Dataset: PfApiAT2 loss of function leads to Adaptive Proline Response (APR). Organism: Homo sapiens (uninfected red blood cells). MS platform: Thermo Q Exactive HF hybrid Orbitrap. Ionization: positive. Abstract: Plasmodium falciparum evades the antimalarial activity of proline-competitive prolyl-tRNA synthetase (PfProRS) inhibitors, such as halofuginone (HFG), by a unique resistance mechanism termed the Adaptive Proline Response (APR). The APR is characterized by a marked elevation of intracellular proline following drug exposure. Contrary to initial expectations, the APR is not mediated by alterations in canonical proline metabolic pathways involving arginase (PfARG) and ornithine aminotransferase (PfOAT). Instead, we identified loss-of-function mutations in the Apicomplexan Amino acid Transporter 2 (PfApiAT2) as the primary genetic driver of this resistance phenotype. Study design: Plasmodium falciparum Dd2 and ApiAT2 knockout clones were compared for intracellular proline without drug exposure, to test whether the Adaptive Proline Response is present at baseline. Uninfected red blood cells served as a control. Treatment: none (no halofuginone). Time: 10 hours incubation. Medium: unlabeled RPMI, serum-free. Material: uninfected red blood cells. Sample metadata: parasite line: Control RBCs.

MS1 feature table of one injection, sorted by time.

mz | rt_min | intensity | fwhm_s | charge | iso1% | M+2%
240.242 | 0.37 | 4.0e5 | 1 | - | - | -
197.201 | 0.37 | 3.4e5 | 2 | 1 | 11 | -
242.257 | 0.37 | 3.4e5 | 1 | - | - | -
145.169 | 0.38 | 2.5e6 | 2 | 1 | 7 | -
103.131 | 0.38 | 1.4e6 | 1 | 1 | 3 | -
212.074 | 0.38 | 9.7e5 | 1 | 1 | 10 | 12
159.030 | 0.38 | 6.5e5 | 1 | - | - | -
236.070 | 0.38 | 5.7e5 | 1 | 1 | 8 | -
259.147 | 0.38 | 5.6e5 | 1 | - | - | -
160.022 | 0.38 | 4.4e5 | 1 | - | - | -
101.071 | 0.38 | 3.7e5 | 1 | - | - | -
210.058 | 0.38 | 3.3e5 | 1 | - | - | -
186.196 | 0.38 | 2.3e5 | 1 | - | - | -
170.026 | 0.38 | 2.2e5 | 1 | - | - | -
118.065 | 0.38 | 1.1e6 | 2 | 1 | 10 | -
104.107 | 0.38 | 1.1e6 | 1 | 1 | 6 | -
231.116 | 0.38 | 7.2e5 | 2 | - | - | -
130.159 | 0.38 | 7.1e5 | 77 | - | - | -
80.948 | 0.38 | 6.7e5 | 1 | - | - | -
111.092 | 0.38 | 6.5e5 | 7 | - | - | -
284.330 | 0.38 | 5.5e5 | 8 | 1 | 26 | -
117.139 | 0.38 | 4.3e5 | 3 | - | - | -
75.093 | 0.38 | 3.6e5 | 2 | - | - | -
72.081 | 0.38 | 3.0e5 | 1 | - | - | -
116.107 | 0.38 | 2.7e5 | 12 | - | - | -
90.977 | 0.39 | 2.5e5 | 2 | - | - | -
104.107 | 0.40 | 1.1e6 | 2 | 1 | 6 | -
104.107 | 0.43 | 7.3e5 | 4 | - | - | -
128.143 | 0.45 | 1.0e6 | 2 | - | - | -
75.093 | 0.45 | 2.5e5 | 10 | - | - | -
144.982 | 0.46 | 4.7e5 | 63 | - | - | -
169.170 | 0.47 | 1.2e6 | 9 | - | - | -
397.165 | 0.47 | 2.3e5 | 20 | - | - | -
114.092 | 0.48 | 2.6e5 | 8 | - | - | -
324.076 | 0.49 | 4.3e5 | 26 | 1 | 9 | -
103.131 | 0.51 | 6.6e5 | 2 | - | - | -
100.112 | 0.51 | 5.6e5 | 11 | - | - | -
139.123 | 0.51 | 7.4e5 | 4 | - | - | -
118.065 | 0.51 | 4.3e5 | 7 | - | - | -
104.107 | 0.53 | 5.4e5 | 27 | - | - | -
